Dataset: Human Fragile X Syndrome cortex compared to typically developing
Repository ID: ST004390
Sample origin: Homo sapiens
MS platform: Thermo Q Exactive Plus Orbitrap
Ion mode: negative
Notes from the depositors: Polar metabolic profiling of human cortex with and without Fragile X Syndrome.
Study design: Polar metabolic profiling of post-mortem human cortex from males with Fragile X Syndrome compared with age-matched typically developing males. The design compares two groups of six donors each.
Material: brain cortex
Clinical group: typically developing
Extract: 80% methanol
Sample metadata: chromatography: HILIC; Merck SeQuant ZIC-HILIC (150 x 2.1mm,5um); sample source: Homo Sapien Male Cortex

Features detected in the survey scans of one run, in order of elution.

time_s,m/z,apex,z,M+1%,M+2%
2,225.089,9.8e4,-,-,-
2,228.089,6.8e4,-,-,-
2,237.089,6.2e4,-,-,-
2,239.105,5.3e4,-,-,-
2,230.104,5.3e4,-,-,-
2,224.094,4.3e4,-,-,-
2,232.084,3.7e4,-,-,-
11,115.075,2.2e5,-,-,-
14,116.071,2.6e5,-,-,-
15,131.035,7.9e4,-,-,-
24,131.035,2.2e5,-,-,-
24,136.050,1.5e5,-,-,-
24,133.051,1.2e5,-,-,-
24,198.078,7.5e4,-,-,-
24,177.077,6.8e4,-,-,-
24,149.046,6.1e4,-,-,-
24,172.062,6.1e4,-,-,-
24,161.082,5.1e4,-,-,-
24,134.071,5.1e4,-,-,-
24,116.024,5.1e4,-,-,-
24,108.055,4.8e4,-,-,-
24,213.089,4.7e4,-,-,-
24,135.030,4.7e4,-,-,-
24,135.055,4.5e4,-,-,-
24,184.062,4.4e4,-,-,-
24,158.046,4.3e4,-,-,-
24,202.073,4.1e4,-,-,-
24,133.040,4.0e4,-,-,-
24,165.077,4.0e4,-,-,-
24,162.078,3.9e4,-,-,-
24,216.089,3.5e4,-,-,-
26,107.024,9.1e4,-,-,-
26,118.917,5.6e4,-,-,-
26,160.051,3.7e4,-,-,-
26,200.093,3.5e4,-,-,-
27,88.039,3.6e5,-,-,-
27,137.060,4.0e4,-,-,-
28,115.075,2.1e5,-,-,-
30,88.039,3.4e5,-,-,-
30,128.034,2.7e5,-,-,-
30,116.071,2.6e5,-,-,-
31,121.028,2.6e5,1,13,-
34,116.024,5.5e4,-,-,-
34,152.046,5.2e4,-,-,-
34,156.056,5.2e4,-,-,-
34,174.066,4.8e4,-,-,-
34,139.050,4.5e4,-,-,-
34,164.046,4.3e4,-,-,-
34,188.057,3.5e4,-,-,-
39,88.039,3.3e5,-,-,-
42,130.040,3.8e5,-,-,-
42,120.056,3.8e5,-,-,-
42,134.035,3.6e5,1,6,-
42,148.051,3.5e5,-,-,-
42,118.040,3.5e5,-,-,-
42,171.067,3.5e5,-,-,-
42,157.051,3.5e5,-,-,-
42,105.045,3.0e5,1,6,84
42,82.028,2.9e5,-,-,-
42,136.051,2.7e5,-,-,-
42,90.008,2.7e5,-,-,-
42,121.051,2.7e5,-,-,-
42,123.055,2.7e5,-,-,-
42,92.024,2.6e5,-,-,-
42,150.066,2.5e5,-,-,-
42,133.051,2.4e5,-,-,-
42,163.062,2.2e5,-,-,-
42,159.067,2.2e5,-,-,-
42,122.035,2.2e5,-,-,-
42,147.067,2.1e5,-,-,-
42,186.078,2.1e5,-,-,-
42,124.050,2.0e5,-,-,-
42,144.056,1.8e5,-,-,-
42,82.040,1.7e5,-,-,-
42,175.062,1.6e5,-,-,-
42,162.066,1.6e5,-,-,-
42,121.040,1.6e5,-,-,-
42,110.035,1.5e5,-,-,-
42,146.071,1.4e5,-,-,-
42,172.062,1.3e5,-,-,-
42,93.008,1.2e5,-,-,-
42,173.046,1.2e5,-,-,-
42,138.066,1.2e5,-,-,-
42,146.035,1.2e5,-,-,-
42,86.023,1.2e5,-,-,-
42,114.018,1.1e5,-,-,-
42,149.046,1.1e5,-,-,-
42,133.040,1.1e5,-,-,-
42,161.082,1.1e5,-,-,-
42,213.089,1.1e5,-,-,-
42,177.077,1.1e5,-,-,-
42,95.024,1.1e5,-,-,-
42,160.051,1.0e5,-,-,-
42,187.062,1.0e5,-,-,-
42,137.035,1.0e5,-,-,-
42,96.055,1.0e5,-,-,-
42,202.073,9.5e4,-,-,-
42,210.078,9.5e4,-,-,-
42,108.055,9.0e4,-,-,-
42,99.019,8.9e4,-,-,-
42,225.089,8.7e4,-,-,-
42,165.077,8.6e4,-,-,-
42,119.024,8.6e4,-,-,-
42,212.094,8.4e4,-,-,-
42,119.060,8.0e4,-,-,-
42,125.035,8.0e4,-,-,-
42,158.046,7.7e4,-,-,-
42,150.030,7.6e4,-,-,-
42,161.046,7.3e4,-,-,-
42,123.019,7.3e4,-,-,-
42,184.062,7.0e4,-,-,-
42,214.073,7.0e4,-,-,-
42,174.066,6.9e4,-,-,-
42,200.094,6.6e4,-,-,-
42,111.055,6.4e4,-,-,-
42,97.039,6.4e4,-,-,-
42,135.030,6.3e4,-,-,-
42,135.067,6.2e4,-,-,-
42,132.019,6.1e4,-,-,-
42,164.082,6.0e4,-,-,-
42,152.046,6.0e4,-,-,-
42,96.008,5.9e4,-,-,-
42,191.093,5.9e4,-,-,-
42,191.057,5.8e4,-,-,-
42,135.055,5.8e4,-,-,-
42,174.078,5.7e4,-,-,-
42,237.089,5.4e4,-,-,-
42,138.030,5.3e4,-,-,-
42,94.003,5.1e4,-,-,-
42,239.105,5.1e4,-,-,-
42,162.030,5.0e4,-,-,-
42,139.050,4.9e4,-,-,-
42,169.051,4.9e4,-,-,-
42,188.093,4.6e4,-,-,-
42,205.073,4.6e4,-,-,-
42,176.046,4.4e4,-,-,-
42,228.089,4.4e4,-,-,-
42,230.104,4.2e4,-,-,-
42,140.045,4.2e4,-,-,-
42,200.057,4.2e4,-,-,-
42,143.035,4.1e4,-,-,-
42,135.019,4.1e4,-,-,-
42,255.100,4.1e4,-,-,-
42,243.100,4.0e4,-,-,-
42,224.094,3.9e4,-,-,-
42,241.084,3.6e4,-,-,-
42,226.073,3.6e4,-,-,-
42,242.104,3.6e4,-,-,-
42,127.050,3.5e4,-,-,-
42,153.030,3.5e4,-,-,-
43,134.071,8.0e4,-,-,-
44,228.932,3.5e4,-,-,-
49,116.070,2.4e5,-,-,-
55,120.056,2.7e5,-,-,-
55,116.070,2.5e5,-,-,-
55,128.034,2.4e5,-,-,-
55,105.045,2.3e5,-,-,-
55,114.055,2.0e5,-,-,-
55,136.051,1.8e5,-,-,-
55,198.078,9.4e4,-,-,-
55,189.077,8.0e4,-,-,-
55,183.067,6.0e4,-,-,-
55,201.077,5.9e4,-,-,-
55,151.050,5.4e4,-,-,-
55,164.046,5.0e4,-,-,-
55,203.093,4.4e4,-,-,-
55,135.030,4.3e4,-,-,-
55,200.057,3.8e4,-,-,-
55,188.057,3.8e4,-,-,-
55,164.082,3.6e4,-,-,-
55,199.062,3.6e4,-,-,-
55,169.051,3.6e4,-,-,-
55,110.024,3.5e4,-,-,-
56,81.044,1.2e5,-,-,-
56,200.094,6.2e4,-,-,-
56,120.019,3.8e4,-,-,-
58,90.008,2.3e5,-,-,-
58,134.046,5.7e4,-,-,-
58,232.924,4.7e4,-,-,-
59,116.927,2.1e5,-,-,-
61,143.107,2.2e5,-,-,-
66,116.070,2.2e5,1,9,-
68,115.075,2.3e5,-,-,-
71,131.035,1.7e5,-,-,-
71,160.051,4.8e4,-,-,-
71,158.046,3.8e4,-,-,-
72,82.028,1.9e5,-,-,-
72,134.071,3.9e4,-,-,-
74,143.107,2.4e5,-,-,-
75,121.028,2.6e5,-,-,-
81,116.071,2.4e5,-,-,-
81,172.062,6.7e4,-,-,-
81,134.046,6.0e4,-,-,-
81,149.046,5.7e4,-,-,-
82,90.008,2.1e5,-,-,-
82,131.035,2.0e5,-,-,-
82,130.040,2.0e5,-,-,-
82,121.051,1.8e5,-,-,-
82,134.035,1.6e5,-,-,-
82,118.040,1.6e5,-,-,-
82,157.051,1.5e5,1,12,-
82,198.078,8.5e4,-,-,-
82,189.078,8.4e4,-,-,-
82,187.062,7.1e4,-,-,-
82,177.077,6.3e4,-,-,-
82,213.089,6.2e4,-,-,-
82,160.051,6.1e4,-,-,-
82,202.073,5.2e4,-,-,-
82,216.089,5.1e4,-,-,-
82,183.067,4.9e4,-,-,-
82,212.094,4.9e4,-,-,-
82,119.024,4.9e4,-,-,-
82,116.024,4.6e4,-,-,-
82,184.062,4.6e4,-,-,-
82,196.062,4.6e4,-,-,-
82,156.056,4.2e4,-,-,-
82,158.046,4.1e4,-,-,-
82,190.073,3.9e4,-,-,-
82,119.060,3.8e4,-,-,-
82,133.059,3.7e4,-,-,-
84,804.532,3.6e4,-,-,-
85,806.547,2.4e5,1,50,-
85,786.529,1.9e5,1,44,-
85,857.520,1.8e5,1,52,22
85,661.440,1.2e5,1,46,13
85,810.529,1.0e5,1,37,-
85,883.536,8.6e4,1,45,-
85,392.761,8.4e4,2,50,-
85,886.609,6.6e4,1,57,-
85,760.515,6.2e4,1,55,-
85,861.550,5.8e4,-,-,-
85,833.520,4.9e4,-,-,-
85,812.546,4.9e4,-,-,-
85,589.366,4.5e4,2,75,-
85,123.901,4.4e4,-,-,-
85,919.639,4.3e4,-,-,-
85,148.043,3.6e4,-,-,-
86,489.278,7.3e4,1,28,-
87,393.769,3.9e5,2,45,-
87,904.619,3.8e5,1,58,-
87,239.059,1.6e5,-,-,-
87,416.761,1.3e5,2,58,-
87,838.561,1.1e5,1,46,-
87,863.566,7.8e4,1,39,-
87,809.519,6.4e4,-,-,-
87,862.609,4.7e4,-,-,-
87,814.562,4.3e4,-,-,-
87,874.610,4.0e4,-,-,-
87,822.543,3.6e4,-,-,-
87,384.258,5.1e4,-,-,-
87,386.274,4.4e4,1,30,-
88,145.051,3.8e5,-,-,-
88,892.619,2.2e5,1,54,20
88,704.921,1.9e5,2,79,-
88,105.045,1.8e5,-,-,-
88,223.028,1.6e5,-,-,-
88,340.203,1.3e5,-,-,-
88,878.604,1.2e5,1,45,21
88,122.035,1.1e5,-,-,-
88,311.296,9.5e4,1,31,-
88,916.658,8.8e4,1,69,-
88,108.055,7.2e4,-,-,-
88,876.626,5.1e4,1,43,-
88,81.658,4.1e4,-,-,-
89,370.279,8.4e4,1,27,-
90,906.636,3.9e5,1,50,17
90,902.642,1.6e5,1,61,-
90,150.066,1.4e5,-,-,-
90,918.633,1.0e5,-,-,-
90,920.651,8.3e4,1,43,-
90,85.883,6.5e4,-,-,-
90,932.652,6.5e4,1,82,-
90,149.009,4.4e4,-,-,-
90,871.476,3.9e4,2,88,-
91,770.925,2.8e5,2,81,-
91,85.827,1.7e5,-,-,-
91,784.940,1.1e5,2,69,-
91,733.906,1.1e5,2,64,-
91,757.916,1.0e5,2,70,-
91,816.457,1.0e5,2,112,-
91,778.940,1.0e5,2,55,-
91,81.658,9.8e4,-,-,-
91,359.246,8.4e4,-,-,-
91,81.714,8.4e4,-,-,-
91,775.953,6.9e4,2,88,-
91,85.826,4.3e4,-,-,-
91,297.047,4.4e4,-,-,-
93,85.772,2.2e5,-,-,-
93,802.441,1.7e5,2,81,-
93,87.329,1.4e5,-,-,-
93,87.385,1.1e5,-,-,-
93,720.899,9.1e4,2,84,-
93,799.963,8.5e4,2,93,-
93,762.945,8.1e4,2,79,-
93,87.441,5.2e4,-,-,-
93,85.770,5.2e4,-,-,-
93,87.328,5.0e4,-,-,-
93,255.244,6.7e4,-,-,-
93,270.252,3.7e4,-,-,-
93,532.277,3.6e4,-,-,-
94,358.242,3.9e5,-,-,-
94,313.079,7.0e4,1,24,-
94,309.174,1.0e5,-,-,-
94,584.358,8.1e4,1,34,-
94,511.306,7.4e4,1,27,-
94,309.153,3.8e4,-,-,-
96,285.271,1.6e5,-,-,-
96,255.247,8.0e4,-,-,-
96,92.941,5.5e4,-,-,-
96,283.281,5.5e4,-,-,-
96,864.485,5.3e4,-,-,-
96,94.554,4.9e4,-,-,-
96,92.997,4.3e4,-,-,-
96,353.199,5.9e4,-,-,-
96,342.248,4.6e4,-,-,-
97,103.499,2.5e5,-,-,-
97,101.998,1.8e5,-,-,-
97,531.274,1.1e5,-,-,-
97,845.461,6.0e4,-,-,-
97,279.164,4.8e4,-,-,-
97,220.178,4.0e4,-,-,-
97,368.281,3.7e4,-,-,-
97,483.273,3.2e5,-,-,-
97,342.265,1.7e5,1,22,-
97,455.242,3.7e4,-,-,-
97,321.211,3.5e4,-,-,-
98,103.555,3.3e5,-,-,-
98,326.188,2.3e5,1,13,-
98,920.492,1.5e5,-,-,-
98,283.101,1.3e5,-,-,-
98,918.058,1.2e5,-,-,-
98,958.518,1.1e5,2,125,-
98,935.008,9.1e4,-,-,-
98,944.504,8.5e4,2,105,-
98,507.273,8.2e4,1,38,-
98,152.995,7.9e4,-,-,-
98,932.576,7.7e4,-,-,-
98,928.973,7.7e4,-,-,-
98,481.258,7.4e4,1,33,-
98,555.273,7.4e4,-,-,-
98,299.259,7.1e4,1,25,-
98,327.180,5.8e4,-,-,-
98,481.313,5.1e4,-,-,-
98,279.127,4.2e4,-,-,-
98,325.148,3.9e4,-,-,-
98,243.116,3.8e4,-,-,-
98,251.096,3.7e4,-,-,-
98,356.162,3.6e4,-,-,-
98,399.679,3.5e4,-,-,-
99,327.164,2.7e5,1,23,-
99,341.179,1.2e5,1,23,-
99,307.159,8.8e4,-,-,-
99,269.131,7.7e4,-,-,-
99,524.280,4.7e4,-,-,-
99,644.293,4.3e4,1,38,-
99,339.127,4.2e4,1,21,-
99,314.151,3.9e4,-,-,-
99,359.223,3.8e4,-,-,-
100,102.056,3.4e5,-,-,-
100,103.669,2.3e5,-,-,-
100,269.085,1.8e5,1,19,-
100,102.112,1.8e5,-,-,-
100,903.464,1.7e5,1,63,-
100,355.159,1.5e5,2,28,-
100,947.521,8.7e4,-,-,-
100,484.277,8.0e4,1,30,-
100,279.614,6.7e4,-,-,-
100,918.560,5.8e4,-,-,-
100,972.533,5.5e4,-,-,-
100,600.642,5.2e4,3,120,-
100,920.994,5.0e4,-,-,-
100,295.228,4.9e4,-,-,-
100,233.002,4.7e4,-,-,-
100,272.231,4.4e4,-,-,-
100,232.876,4.2e4,-,-,-
100,311.096,4.1e4,-,-,-
100,367.158,3.8e4,-,-,-
100,323.169,3.6e4,-,-,-
100,337.133,6.8e4,-,-,-
100,533.289,5.6e4,-,-,-
100,246.951,4.6e4,-,-,-
100,544.268,4.5e4,1,48,-
100,647.320,3.8e4,-,-,-
101,101.942,2.7e5,-,-,-
101,341.143,2.1e5,1,18,-
101,313.148,2.0e5,-,-,-
101,103.611,1.7e5,-,-,-
101,248.080,1.7e5,2,37,-
101,643.289,1.2e5,-,-,-
101,233.154,1.0e5,-,-,-
101,941.001,9.4e4,2,66,-
101,960.028,8.4e4,-,-,-
101,943.490,7.4e4,-,-,-
101,746.035,6.0e4,-,-,-
101,369.174,5.9e4,-,-,-
101,243.196,5.9e4,-,-,-
101,910.975,5.8e4,-,-,-
101,102.167,5.5e4,-,-,-
101,303.145,5.4e4,-,-,-
101,102.110,5.2e4,-,-,-
